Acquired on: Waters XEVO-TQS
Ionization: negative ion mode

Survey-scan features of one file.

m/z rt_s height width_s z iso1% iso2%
169.415 434 9.6e6 16 - - -
59.009 434 9.5e6 14 - - -
61.699 434 4.4e6 10 - - -
269.884 434 4.3e6 20 - - -
61.955 434 3.5e6 16 - - -
316.819 434 2.9e6 14 - - -
221.475 434 2.8e6 69 - - -
316.691 434 2.8e6 39 - - -
267.707 434 2.7e6 18 - - -
169.543 434 2.6e6 10 - - -
253.364 434 1.8e6 24 - - -
326.871 438 3.4e6 24 - - -
225.702 438 2.6e6 31 - - -
249.266 440 2.6e6 39 - - -
227.046 443 1.2e7 14 - - -
227.110 443 1.0e7 24 - - -
227.175 443 8.7e6 12 - - -
227.303 443 6.4e6 10 - - -
227.239 443 5.4e6 55 - - -
246.320 443 3.4e6 39 - - -
237.036 443 3.1e6 27 - - -
227.623 443 2.4e6 12 - - -
256.182 445 2.9e6 14 - - -
257.718 447 3.1e6 18 - - -
297.738 449 4.7e6 18 - - -
297.866 449 2.7e6 16 - - -
58.753 451 8.6e6 12 - - -
58.817 451 8.4e6 18 - - -
339.677 451 7.3e6 22 - - -
59.201 451 6.8e6 12 - - -
58.689 451 6.7e6 16 - - -
59.329 451 4.9e6 10 - - -
315.602 451 3.6e6 16 - - -
221.924 451 3.2e6 39 - - -
249.138 451 3.2e6 10 - - -
310.416 451 2.6e6 14 - - -
283.139 451 2.6e6 20 - - -
135.282 453 1.0e7 16 - - -
253.684 453 6.9e6 18 - - -
58.625 453 6.6e6 16 - - -
135.346 453 6.4e6 35 - - -
137.268 453 5.0e6 12 - - -
324.502 453 4.7e6 86 - - -
316.499 453 3.9e6 33 - - -
256.117 453 3.4e6 20 - - -
225.894 453 2.9e6 80 - - -
316.371 453 2.8e6 18 - - -
315.858 453 2.5e6 22 - - -
267.835 453 2.3e6 24 - - -
156.287 455 1.2e7 14 - - -
223.397 455 1.2e7 12 - - -
223.333 455 1.1e7 12 - - -
325.591 455 9.8e6 16 - - -
253.492 455 9.2e6 12 - - -
253.620 455 8.3e6 8 - - -
253.236 455 7.4e6 14 - - -
253.556 455 7.0e6 16 - - -
223.461 455 7.0e6 18 - - -
253.172 455 6.0e6 10 - - -
169.543 455 5.5e6 12 - - -
159.681 455 4.9e6 84 - - -
253.812 455 4.7e6 18 - - -
61.955 455 4.3e6 31 - - -
326.679 455 3.4e6 41 - - -
157.248 455 3.2e6 16 - - -
324.438 455 3.2e6 14 - - -
221.988 455 3.1e6 67 - - -
340.061 455 3.0e6 16 - - -
253.876 455 2.8e6 18 - - -
316.307 455 2.8e6 22 - - -
136.435 457 9.1e6 16 - - -
136.499 457 9.1e6 14 - - -
158.336 457 6.2e6 35 - - -
183.182 457 4.0e6 33 - - -
326.936 457 4.0e6 39 - - -
316.755 457 3.8e6 22 - - -
61.891 457 3.8e6 14 - - -
225.382 457 3.7e6 90 - - -
147.322 457 3.6e6 29 - - -
311.889 457 3.6e6 20 - - -
312.273 457 3.5e6 37 - - -
249.202 457 3.3e6 20 - - -
221.540 457 2.9e6 45 - - -
62.019 457 2.9e6 14 - - -
297.930 457 2.5e6 18 - - -
132.273 459 3.4e6 14 - - -
257.590 459 3.4e6 22 - - -
270.012 459 2.9e6 16 - - -
278.977 461 5.0e6 10 - - -
278.913 461 4.6e6 10 - - -
226.278 461 3.2e6 59 - - -
278.721 461 3.1e6 10 - - -
246.385 463 4.3e6 55 - - -
248.946 465 4.5e6 24 - - -
269.884 465 3.8e6 12 - - -
283.587 467 3.8e6 22 - - -
278.849 467 3.7e6 14 - - -
212.447 467 3.1e6 12 - - -
267.451 469 4.8e6 10 - - -
244.335 469 4.7e6 10 - - -
